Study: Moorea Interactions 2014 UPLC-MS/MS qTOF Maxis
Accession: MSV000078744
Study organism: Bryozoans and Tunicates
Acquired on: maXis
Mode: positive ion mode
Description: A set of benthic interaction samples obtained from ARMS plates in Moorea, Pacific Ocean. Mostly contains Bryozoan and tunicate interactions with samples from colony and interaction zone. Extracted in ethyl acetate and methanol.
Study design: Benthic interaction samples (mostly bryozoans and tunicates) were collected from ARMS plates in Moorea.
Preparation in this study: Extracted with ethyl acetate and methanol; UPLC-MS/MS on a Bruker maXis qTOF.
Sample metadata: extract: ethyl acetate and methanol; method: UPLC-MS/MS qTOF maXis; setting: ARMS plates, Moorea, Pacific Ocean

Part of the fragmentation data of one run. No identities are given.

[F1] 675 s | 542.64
Ion m/z:
158.71 226.59 238.74 252.57 274.53 310.80 526.60 539.69 540.64 542.64
rel_int:
124 175 126 121 145 240 315 156 378 1000

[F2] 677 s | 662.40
Ion m/z:
494.48 495.48 519.67 550.45 551.44 552.45 570.02 606.42 607.42 662.39
rel_int:
822 249 280 969 626 400 227 1000 516 231

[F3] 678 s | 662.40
Ion m/z:
324.54 494.48 495.48 550.45 551.45 552.45 606.42 607.43 608.44 662.39
rel_int:
172 542 302 1000 351 167 732 335 171 903

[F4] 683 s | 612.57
Ion m/z:
108.47 156.87 202.73 226.60 270.55 274.82 282.81 610.43 610.56 612.57
rel_int:
221 221 244 263 263 249 452 267 544 1000

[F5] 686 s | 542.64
Ion m/z:
52.07 122.92 226.59 310.79 311.79 360.63 540.41 540.64 542.54 542.65
rel_int:
357 441 503 448 364 357 385 587 336 1000

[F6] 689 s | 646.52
Ion m/z:
226.59 226.72 463.46 496.29 642.50 642.59 644.47 644.52 644.57 646.53
rel_int:
600 408 433 458 575 475 617 550 575 1000

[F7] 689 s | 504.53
Ion m/z:
158.71 161.79 174.44 203.72 300.31 318.60 404.70 502.51 502.61 504.53
rel_int:
297 286 314 320 286 274 297 292 332 1000

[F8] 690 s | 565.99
Ion m/z:
158.71 226.59 227.59 283.84 294.48 310.80 311.83 434.20 562.48 563.49
rel_int:
244 1000 120 52 43 75 47 52 106 52

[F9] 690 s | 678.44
Ion m/z:
189.88 226.59 275.41 501.69 588.00 606.42 675.56 678.35 678.39 678.44
rel_int:
400 432 432 552 440 560 544 432 784 1000

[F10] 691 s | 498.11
Ion m/z:
48.85 60.30 158.71 166.87 224.60 226.59 242.97 276.73 364.69 495.53
rel_int:
126 100 1000 94 102 809 102 96 111 128

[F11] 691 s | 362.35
Ion m/z:
158.71 225.68 226.59 276.71 303.64 360.63 360.65 360.66 360.70 362.64
rel_int:
1000 243 633 238 248 419 362 524 357 243

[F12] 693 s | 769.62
Ion m/z:
183.78 226.59 227.60 294.47 362.35 363.35 430.22 498.11 766.49 767.43
rel_int:
115 1000 100 120 731 129 368 130 93 96

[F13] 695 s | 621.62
Ion m/z:
216.57 226.59 311.83 337.80 338.79 618.42 618.58 619.42 619.49 621.62
rel_int:
526 851 520 799 506 409 740 559 468 1000

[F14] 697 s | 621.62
Ion m/z:
216.58 226.59 310.80 311.83 337.80 617.59 618.42 619.43 621.42 621.62
rel_int:
468 1000 936 596 556 548 484 484 794 913

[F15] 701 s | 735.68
Ion m/z:
180.86 226.59 227.59 293.74 326.48 405.55 450.50 565.98 577.58 732.36
rel_int:
375 711 367 352 383 414 352 500 406 1000

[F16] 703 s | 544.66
Ion m/z:
226.59 233.13 258.61 458.79 540.63 542.51 542.64 544.49 544.55 544.66
rel_int:
357 364 357 464 679 407 979 393 1000 507

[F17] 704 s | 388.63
Ion m/z:
88.10 233.71 246.89 250.72 256.09 262.74 291.65 295.86 386.62 388.63
rel_int:
333 245 317 256 233 328 256 250 372 1000

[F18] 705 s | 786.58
Ion m/z:
123.90 128.90 183.79 226.59 243.55 305.73 353.60 447.18 647.53 784.33
rel_int:
491 481 537 1000 527 473 582 709 464 900

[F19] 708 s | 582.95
Ion m/z:
226.60 228.59 236.76 243.55 310.79 311.80 370.58 510.51 536.69 582.61
rel_int:
358 351 358 582 1000 418 336 328 321 537

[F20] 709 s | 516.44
Ion m/z:
66.44 158.71 266.61 377.57 448.08 496.49 514.57 516.44 516.55 516.59
rel_int:
281 530 305 274 305 281 457 1000 756 402

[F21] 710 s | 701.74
Ion m/z:
92.62 158.71 226.59 227.59 294.47 362.35 430.22 434.28 641.45 697.54
rel_int:
55 65 1000 73 134 192 229 52 76 58

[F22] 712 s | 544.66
Ion m/z:
227.59 272.68 350.08 455.70 474.54 540.33 541.45 542.53 544.60 544.66
rel_int:
566 556 600 589 634 566 556 1000 756 700

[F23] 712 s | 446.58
Ion m/z:
107.80 158.71 346.50 398.59 408.90 443.60 444.57 444.61 444.66 446.58
rel_int:
279 709 273 551 315 279 303 309 315 1000

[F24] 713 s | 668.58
Ion m/z:
158.71 226.59 227.59 338.78 664.45 664.51 666.50 666.56 668.37 668.59
rel_int:
683 1000 486 505 683 523 495 869 664 654

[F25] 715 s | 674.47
Ion m/z:
81.97 191.42 208.69 350.67 446.67 502.69 502.72 519.68 520.68 672.47
rel_int:
445 477 773 492 484 508 625 1000 750 438

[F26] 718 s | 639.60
Ion m/z:
93.89 158.71 202.09 226.59 294.47 310.79 430.22 434.17 639.50 639.60
rel_int:
308 327 333 836 302 472 535 314 333 1000

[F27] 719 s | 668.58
Ion m/z:
96.42 154.82 226.59 263.01 282.81 310.83 430.22 668.49 668.52 668.59
rel_int:
264 251 1000 242 323 264 309 269 350 583

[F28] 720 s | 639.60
Ion m/z:
134.79 226.59 227.59 310.80 311.82 355.78 439.41 635.42 637.53 639.60
rel_int:
491 640 509 702 623 518 553 518 640 1000

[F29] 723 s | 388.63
Ion m/z:
114.94 122.92 240.71 274.70 318.65 332.67 370.68 386.62 388.57 388.63
rel_int:
319 331 356 301 270 282 270 497 276 1000

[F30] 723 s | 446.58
Ion m/z:
174.76 237.75 243.78 334.60 384.71 444.53 444.59 444.62 445.07 446.58
rel_int:
326 292 242 275 287 275 449 388 247 1000
